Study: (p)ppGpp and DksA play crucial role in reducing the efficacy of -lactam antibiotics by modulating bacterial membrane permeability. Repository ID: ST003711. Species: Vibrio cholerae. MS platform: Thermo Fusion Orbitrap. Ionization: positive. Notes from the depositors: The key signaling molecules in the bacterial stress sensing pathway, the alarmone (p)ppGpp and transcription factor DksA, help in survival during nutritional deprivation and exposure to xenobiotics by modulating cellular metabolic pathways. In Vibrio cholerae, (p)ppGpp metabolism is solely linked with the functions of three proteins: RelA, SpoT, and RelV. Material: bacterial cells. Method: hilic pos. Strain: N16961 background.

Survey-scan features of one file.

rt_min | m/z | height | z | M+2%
3.22 | 318.719 | 1.9e4 | - | -
3.22 | 470.579 | 1.7e4 | - | -
3.22 | 242.139 | 1.7e4 | - | -
3.22 | 260.186 | 1.5e4 | - | -
3.22 | 412.621 | 1.5e4 | - | -
3.22 | 228.098 | 1.4e4 | - | -
3.22 | 486.553 | 1.3e4 | - | -
3.22 | 484.556 | 1.3e4 | - | -
3.22 | 340.686 | 1.2e4 | - | -
3.22 | 534.291 | 1.1e4 | - | -
3.22 | 472.577 | 1.1e4 | - | -
3.22 | 454.605 | 1.1e4 | - | -
3.22 | 199.169 | 8.8e3 | - | -
3.22 | 98.919 | 8.4e3 | - | -
3.25 | 246.206 | 3.3e4 | - | -
3.25 | 418.087 | 3.3e4 | - | -
3.25 | 170.104 | 2.0e4 | - | -
3.25 | 678.704 | 1.1e4 | - | -
3.25 | 664.727 | 9.4e3 | - | -
3.25 | 184.144 | 7.3e3 | - | -
3.28 | 418.932 | 6.9e4 | 1 | 48
3.28 | 407.995 | 3.4e4 | - | -
3.28 | 530.839 | 3.0e4 | - | -
3.28 | 514.865 | 2.9e4 | - | -
3.28 | 445.951 | 2.9e4 | - | -
3.28 | 528.842 | 2.7e4 | - | -
3.28 | 456.906 | 1.8e4 | - | -
3.28 | 512.868 | 1.7e4 | - | -
3.28 | 532.836 | 1.7e4 | - | -
3.28 | 604.772 | 1.6e4 | - | -
3.28 | 302.233 | 1.4e4 | - | -
3.28 | 438.935 | 1.3e4 | - | -
3.28 | 782.945 | 1.2e4 | - | -
3.28 | 392.021 | 1.1e4 | - | -
3.28 | 494.862 | 1.0e4 | - | -
3.28 | 422.928 | 9.3e3 | - | -
3.28 | 492.865 | 8.9e3 | - | -
3.28 | 414.215 | 7.5e3 | - | -
3.31 | 382.974 | 7.0e4 | 1 | -
3.31 | 367.000 | 2.5e4 | - | -
3.31 | 798.920 | 2.2e4 | - | -
3.31 | 454.909 | 1.6e4 | - | -
3.31 | 402.959 | 1.2e4 | - | -
3.31 | 800.917 | 1.1e4 | - | -
3.31 | 381.128 | 1.0e4 | - | -
3.31 | 440.933 | 8.1e3 | - | -
3.31 | 784.943 | 6.1e3 | - | -
3.34 | 709.013 | 3.2e4 | - | -
3.34 | 348.311 | 2.7e4 | - | -
3.34 | 723.993 | 2.2e4 | - | -
3.34 | 496.179 | 2.0e4 | - | -
3.34 | 137.025 | 1.8e4 | - | -
3.34 | 477.309 | 1.8e4 | - | -
3.34 | 267.919 | 1.2e4 | - | -
3.34 | 447.950 | 6.4e3 | - | -
3.37 | 328.144 | 8.9e4 | - | -
3.37 | 74.060 | 8.5e4 | - | -
3.37 | 220.118 | 2.2e4 | - | -
3.37 | 635.080 | 1.8e4 | - | -
3.37 | 200.165 | 1.8e4 | - | -
3.37 | 306.977 | 1.6e4 | - | -
3.37 | 269.033 | 1.4e4 | - | -
3.37 | 202.145 | 1.2e4 | - | -
3.37 | 288.119 | 8.0e3 | - | -
3.40 | 633.083 | 4.5e4 | - | -
3.40 | 750.009 | 1.1e4 | - | -
3.40 | 255.072 | 1.1e4 | - | -
3.40 | 359.229 | 9.9e3 | - | -
3.43 | 137.066 | 3.5e4 | - | -
3.43 | 137.027 | 3.1e4 | - | -
3.43 | 726.984 | 2.9e4 | - | -
3.43 | 136.620 | 2.0e4 | - | -
3.43 | 137.473 | 2.0e4 | - | -
3.43 | 271.095 | 2.0e4 | - | -
3.43 | 139.052 | 1.7e4 | - | -
3.43 | 306.980 | 1.7e4 | - | -
3.43 | 137.140 | 1.4e4 | - | -
3.43 | 137.029 | 1.4e4 | - | -
3.43 | 269.143 | 1.4e4 | - | -
3.43 | 216.098 | 1.1e4 | - | -
3.43 | 710.016 | 9.6e3 | - | -
3.43 | 367.056 | 7.2e3 | - | -
3.43 | 146.081 | 5.9e3 | - | -
3.43 | 342.177 | 5.8e3 | - | -
3.43 | 409.994 | 5.7e3 | - | -
3.46 | 577.122 | 8.1e4 | - | -
3.46 | 901.164 | 2.7e4 | - | -
3.46 | 137.140 | 1.9e4 | - | -
3.46 | 534.169 | 1.7e4 | - | -
3.46 | 881.161 | 1.5e4 | - | -
3.46 | 312.130 | 1.3e4 | - | -
3.46 | 564.338 | 1.0e4 | - | -
3.46 | 307.107 | 9.2e3 | - | -
3.46 | 307.359 | 9.1e3 | - | -
3.46 | 217.107 | 9.1e3 | - | -
3.46 | 269.347 | 8.9e3 | - | -
3.46 | 136.038 | 8.5e3 | - | -
3.46 | 368.241 | 8.3e3 | - | -
3.46 | 744.971 | 7.3e3 | - | -
3.46 | 329.146 | 6.4e3 | - | -
3.49 | 724.987 | 6.5e4 | - | -
3.49 | 323.039 | 5.4e4 | - | -
3.49 | 313.125 | 3.8e4 | - | -
3.49 | 325.125 | 3.4e4 | - | -
3.49 | 119.035 | 2.2e4 | - | -
3.49 | 279.084 | 2.1e4 | - | -
3.49 | 262.034 | 2.0e4 | - | -
3.49 | 136.951 | 1.6e4 | - | -
3.49 | 137.063 | 1.5e4 | - | -
3.49 | 328.138 | 1.4e4 | - | -
3.49 | 269.035 | 1.2e4 | - | -
3.49 | 282.083 | 1.2e4 | - | -
3.49 | 318.191 | 1.2e4 | - | -
3.49 | 505.184 | 1.1e4 | - | -
3.49 | 137.143 | 1.0e4 | - | -
3.49 | 282.222 | 1.0e4 | - | -
3.49 | 283.067 | 9.6e3 | - | -
3.49 | 994.071 | 7.6e3 | - | -
3.51 | 722.990 | 8.4e4 | - | -
3.51 | 171.149 | 7.8e4 | - | -
3.51 | 365.003 | 7.0e4 | 1 | -
3.51 | 271.092 | 6.3e4 | 1 | -
3.51 | 597.107 | 6.3e4 | 1 | -
3.51 | 329.026 | 4.2e4 | - | -
3.51 | 707.016 | 4.0e4 | 1 | -
3.51 | 202.217 | 3.9e4 | - | -
3.51 | 202.145 | 3.7e4 | - | -
3.51 | 284.099 | 3.7e4 | - | -
3.51 | 651.036 | 3.6e4 | 1 | 23
3.51 | 201.418 | 3.5e4 | - | -
3.51 | 202.946 | 3.4e4 | - | -
3.51 | 535.153 | 2.8e4 | - | -
3.51 | 202.011 | 2.5e4 | 3 | -
3.51 | 346.998 | 2.3e4 | - | -
3.51 | 137.066 | 2.3e4 | - | -
3.51 | 390.162 | 2.2e4 | - | -
3.51 | 304.044 | 1.8e4 | - | -
3.51 | 308.479 | 1.5e4 | - | -
3.51 | 305.619 | 1.5e4 | - | -
3.51 | 975.096 | 1.4e4 | - | -
3.51 | 684.203 | 1.2e4 | - | -
3.51 | 310.039 | 1.2e4 | - | -
3.51 | 86.060 | 8.1e3 | - | -
3.51 | 299.054 | 8.1e3 | - | -
3.51 | 799.922 | 6.8e3 | - | -
3.51 | 130.086 | 6.8e3 | - | -
3.51 | 653.053 | 6.2e3 | - | -
3.55 | 158.154 | 6.7e4 | - | -
3.55 | 88.076 | 6.2e4 | - | -
3.55 | 224.078 | 4.6e4 | - | -
3.55 | 322.055 | 3.7e4 | - | -
3.55 | 573.109 | 3.7e4 | 1 | -
3.55 | 203.081 | 2.2e4 | - | -
3.55 | 296.210 | 1.8e4 | - | -
3.55 | 796.922 | 1.8e4 | - | -
3.55 | 634.086 | 1.7e4 | - | -
3.55 | 635.063 | 1.7e4 | - | -
3.55 | 346.003 | 1.7e4 | - | -
3.55 | 485.258 | 1.6e4 | - | -
3.55 | 676.076 | 1.5e4 | - | -
3.55 | 590.136 | 1.5e4 | - | -
3.55 | 711.010 | 1.4e4 | - | -
3.55 | 205.188 | 1.3e4 | - | -
3.55 | 843.205 | 1.3e4 | - | -
3.55 | 123.117 | 1.3e4 | - | -
3.55 | 137.030 | 1.3e4 | - | -
3.55 | 384.972 | 1.1e4 | - | -
3.55 | 977.094 | 9.5e3 | - | -
3.55 | 337.314 | 8.9e3 | - | -
3.55 | 445.120 | 8.9e3 | - | -
3.55 | 467.168 | 8.8e3 | - | -
3.55 | 617.196 | 8.5e3 | - | -
3.55 | 159.028 | 8.4e3 | - | -
3.55 | 189.052 | 8.3e3 | - | -
3.55 | 760.945 | 7.8e3 | - | -
3.55 | 299.118 | 7.2e3 | - | -
3.55 | 298.207 | 7.0e3 | - | -
3.55 | 221.138 | 6.9e3 | - | -
3.55 | 691.042 | 5.9e3 | - | -
3.57 | 203.177 | 8.5e4 | 1 | -
3.57 | 591.120 | 2.8e4 | - | -
3.57 | 991.071 | 2.6e4 | 1 | 65
3.57 | 578.126 | 2.0e4 | - | -
3.57 | 725.990 | 1.9e4 | - | -
3.57 | 202.350 | 1.8e4 | - | -
3.57 | 404.143 | 1.6e4 | - | -
3.57 | 903.162 | 1.3e4 | - | -
3.57 | 902.167 | 1.2e4 | - | -
3.57 | 124.087 | 1.1e4 | - | -
3.57 | 268.070 | 1.0e4 | - | -
3.57 | 202.149 | 9.8e3 | - | -
3.57 | 448.254 | 9.4e3 | - | -
3.57 | 253.057 | 8.7e3 | - | -
3.57 | 492.158 | 6.9e3 | - | -
3.60 | 270.085 | 9.8e4 | - | -
3.60 | 268.076 | 3.9e4 | - | -
3.60 | 110.035 | 2.7e4 | - | -
3.60 | 202.207 | 2.6e4 | - | -
3.60 | 310.051 | 9.9e3 | - | -
3.60 | 292.067 | 9.1e3 | - | -
3.63 | 266.088 | 3.7e4 | - | -
3.63 | 333.300 | 3.2e4 | 1 | -
3.63 | 553.164 | 2.8e4 | 1 | -
3.63 | 865.187 | 1.4e4 | - | -
3.63 | 134.063 | 9.3e3 | - | -
3.63 | 203.223 | 6.7e3 | - | -
3.66 | 800.107 | 5.3e4 | 1 | 45
3.66 | 574.141 | 1.4e4 | - | -
3.66 | 289.054 | 1.2e4 | - | -
3.66 | 306.243 | 8.4e3 | - | -
3.66 | 314.092 | 7.3e3 | - | -
3.66 | 604.151 | 6.5e3 | - | -
3.69 | 233.150 | 4.8e4 | - | -
3.69 | 442.119 | 3.2e4 | 1 | -
3.69 | 536.185 | 1.3e4 | - | -
3.69 | 480.075 | 9.7e3 | - | -
3.69 | 423.149 | 8.1e3 | - | -
3.69 | 839.288 | 6.9e3 | - | -
3.72 | 385.342 | 3.3e4 | 1 | -
3.72 | 532.026 | 2.6e4 | - | -
3.72 | 605.959 | 1.9e4 | - | -
3.72 | 589.985 | 1.8e4 | - | -
3.72 | 607.956 | 1.7e4 | - | -
3.72 | 496.049 | 1.4e4 | - | -
3.72 | 534.023 | 1.1e4 | - | -
3.72 | 591.982 | 1.0e4 | - | -
3.72 | 383.978 | 6.6e3 | - | -
3.72 | 205.086 | 6.3e3 | - | -
3.75 | 604.772 | 1.2e4 | - | -
3.75 | 166.072 | 1.1e4 | - | -
3.75 | 588.798 | 7.6e3 | - | -
3.75 | 662.730 | 7.0e3 | - | -
3.78 | 298.115 | 5.4e4 | - | -
3.78 | 681.888 | 7.2e3 | - | -
3.81 | 336.071 | 2.1e4 | - | -
3.81 | 292.994 | 8.7e3 | - | -
3.81 | 460.269 | 8.6e3 | - | -
3.81 | 457.109 | 7.6e3 | - | -
3.81 | 438.829 | 7.1e3 | - | -
3.81 | 216.159 | 6.8e3 | - | -
3.81 | 414.995 | 6.0e3 | - | -
3.84 | 258.170 | 5.9e4 | 1 | -
3.84 | 210.110 | 4.1e4 | - | -
3.84 | 168.052 | 4.0e4 | - | -
3.84 | 155.068 | 2.8e4 | - | -
3.84 | 211.995 | 2.8e4 | - | -
3.84 | 411.810 | 2.6e4 | - | -
3.84 | 210.062 | 1.8e4 | - | -
3.84 | 229.967 | 1.5e4 | - | -
3.84 | 488.927 | 1.3e4 | - | -
3.84 | 490.924 | 1.0e4 | - | -
3.84 | 197.115 | 9.1e3 | - | -
3.84 | 563.670 | 8.5e3 | - | -
3.84 | 472.953 | 7.9e3 | - | -
3.84 | 263.945 | 7.8e3 | - | -
3.84 | 489.738 | 6.6e3 | - | -
3.84 | 485.743 | 6.2e3 | - | -
3.87 | 227.968 | 9.8e4 | - | -
3.87 | 341.062 | 9.2e4 | 1 | 8
3.87 | 153.054 | 6.2e4 | - | -
3.87 | 191.010 | 3.3e4 | - | -
3.87 | 184.047 | 2.5e4 | - | -
3.87 | 325.088 | 2.3e4 | - | -
3.87 | 182.078 | 2.0e4 | - | -
3.87 | 415.805 | 1.6e4 | - | -
3.87 | 561.673 | 1.3e4 | - | -
3.87 | 156.052 | 1.1e4 | - | -
3.87 | 399.831 | 1.0e4 | - | -
3.87 | 364.897 | 9.0e3 | - | -
3.87 | 230.158 | 8.7e3 | - | -
3.87 | 487.740 | 8.5e3 | - | -
3.87 | 236.157 | 8.4e3 | - | -
3.87 | 255.243 | 7.8e3 | - | -
3.87 | 166.036 | 7.4e3 | - | -
3.87 | 637.603 | 7.1e3 | - | -
3.87 | 417.949 | 6.6e3 | - | -
3.90 | 303.106 | 6.8e4 | - | -
3.90 | 183.063 | 5.7e4 | - | -
3.90 | 397.834 | 2.2e4 | - | -
3.90 | 248.018 | 2.1e4 | - | -
3.90 | 395.836 | 2.0e4 | - | -
3.90 | 153.041 | 1.6e4 | - | -
3.90 | 181.047 | 1.5e4 | - | -
3.90 | 337.878 | 1.5e4 | - | -
3.90 | 339.875 | 1.2e4 | - | -
3.90 | 545.699 | 1.1e4 | - | -
3.90 | 306.117 | 9.3e3 | - | -
3.90 | 140.057 | 9.2e3 | - | -
3.90 | 550.070 | 7.9e3 | - | -
3.90 | 257.943 | 7.8e3 | - | -
3.90 | 247.971 | 7.7e3 | - | -
3.90 | 152.034 | 7.0e3 | - | -
3.90 | 221.018 | 6.4e3 | - | -
3.90 | 381.860 | 6.3e3 | - | -
3.90 | 241.948 | 6.1e3 | - | -
3.93 | 413.808 | 3.3e4 | - | -
3.93 | 154.084 | 2.3e4 | - | -
3.93 | 219.003 | 1.3e4 | - | -
3.93 | 167.068 | 1.1e4 | - | -
3.93 | 547.696 | 1.0e4 | - | -
3.93 | 471.766 | 9.3e3 | - | -
3.93 | 635.606 | 6.9e3 | - | -
3.93 | 543.702 | 6.3e3 | - | -
3.93 | 152.080 | 6.3e3 | - | -
3.96 | 123.079 | 5.2e4 | - | -
3.96 | 290.086 | 1.3e4 | - | -
3.96 | 777.852 | 8.6e3 | - | -
3.96 | 135.030 | 8.4e3 | - | -
3.96 | 113.046 | 7.8e3 | - | -
3.96 | 360.213 | 6.9e3 | - | -
3.99 | 304.300 | 7.5e4 | - | -
3.99 | 83.061 | 2.8e4 | - | -
3.99 | 354.285 | 1.3e4 | - | -
3.99 | 379.993 | 1.0e4 | - | -
3.99 | 842.638 | 7.3e3 | - | -
3.99 | 268.831 | 6.4e3 | - | -
3.99 | 362.974 | 6.1e3 | - | -
4.01 | 291.217 | 4.5e4 | - | -
4.01 | 395.142 | 4.0e4 | - | -
4.01 | 305.269 | 1.9e4 | - | -
4.01 | 821.708 | 8.8e3 | - | -
4.01 | 139.070 | 7.2e3 | - | -
4.04 | 246.784 | 3.5e4 | - | -
4.04 | 81.053 | 1.7e4 | - | -
4.04 | 225.196 | 1.3e4 | - | -
4.04 | 864.528 | 1.2e4 | - | -
4.04 | 859.573 | 1.1e4 | - | -
4.04 | 824.666 | 9.9e3 | - | -
4.04 | 798.782 | 9.6e3 | - | -
4.04 | 306.264 | 9.5e3 | - | -
4.04 | 381.217 | 9.3e3 | - | -
4.04 | 773.858 | 8.9e3 | - | -
4.04 | 354.226 | 8.7e3 | - | -
4.04 | 820.673 | 7.7e3 | - | -
4.04 | 857.575 | 7.6e3 | - | -
4.04 | 207.159 | 7.0e3 | - | -
4.04 | 883.460 | 6.7e3 | - | -
4.04 | 685.204 | 6.4e3 | - | -
4.04 | 300.202 | 6.1e3 | - | -
4.07 | 338.688 | 4.4e4 | - | -
4.07 | 186.828 | 3.5e4 | - | -
4.07 | 680.480 | 3.0e4 | 1 | -
4.07 | 322.295 | 2.7e4 | 1 | -
4.07 | 361.712 | 1.9e4 | - | -
4.07 | 340.685 | 1.7e4 | - | -
4.07 | 248.781 | 1.4e4 | - | -
4.07 | 819.711 | 1.4e4 | - | -
4.07 | 796.785 | 1.3e4 | - | -
4.07 | 170.854 | 1.2e4 | - | -
4.07 | 845.596 | 1.1e4 | - | -
4.07 | 254.967 | 1.1e4 | - | -
4.07 | 815.717 | 1.1e4 | - | -
4.07 | 215.125 | 1.1e4 | - | -
4.07 | 882.500 | 9.9e3 | - | -
4.07 | 880.502 | 9.9e3 | - | -
4.07 | 801.740 | 9.7e3 | - | -
4.07 | 841.602 | 9.1e3 | - | -
4.07 | 822.669 | 8.6e3 | - | -
4.07 | 866.525 | 8.0e3 | - | -
4.07 | 903.429 | 7.8e3 | - | -
4.07 | 908.384 | 7.7e3 | - | -
4.07 | 863.567 | 7.3e3 | - | -
4.07 | 878.505 | 7.2e3 | - | -
4.07 | 862.531 | 7.1e3 | - | -
4.07 | 922.361 | 6.5e3 | - | -
4.07 | 929.313 | 6.4e3 | - | -
4.07 | 314.799 | 5.9e3 | - | -
4.07 | 394.347 | 5.9e3 | - | -
4.10 | 320.717 | 4.6e4 | - | -
4.10 | 394.649 | 3.9e4 | - | -
4.10 | 396.647 | 2.9e4 | - | -
4.10 | 488.551 | 1.6e4 | - | -
4.10 | 121.040 | 1.4e4 | - | -
4.10 | 378.675 | 1.4e4 | - | -
4.10 | 235.092 | 1.4e4 | - | -
4.10 | 838.643 | 1.2e4 | - | -
4.10 | 380.672 | 1.1e4 | - | -
4.10 | 482.559 | 1.1e4 | - | -
4.10 | 304.743 | 1.0e4 | - | -
4.10 | 357.979 | 9.6e3 | - | -
4.10 | 836.646 | 9.4e3 | - | -
4.10 | 435.645 | 9.0e3 | - | -
4.10 | 420.914 | 6.6e3 | - | -
4.10 | 248.186 | 6.3e3 | - | -
4.13 | 139.915 | 3.8e4 | - | -
4.13 | 410.623 | 3.3e4 | - | -
4.13 | 242.077 | 3.0e4 | - | -
4.13 | 487.178 | 2.7e4 | - | -
4.13 | 213.847 | 2.4e4 | - | -
4.13 | 363.710 | 2.2e4 | - | -
4.13 | 392.652 | 2.0e4 | - | -
4.13 | 300.138 | 1.8e4 | - | -
4.13 | 103.050 | 1.8e4 | - | -
4.13 | 454.605 | 1.5e4 | - | -
4.13 | 346.981 | 1.4e4 | - | -
4.13 | 178.035 | 1.3e4 | - | -
4.13 | 290.860 | 1.2e4 | - | -
4.13 | 861.570 | 1.1e4 | - | -
4.13 | 423.666 | 1.1e4 | - | -
4.13 | 843.599 | 1.0e4 | - | -
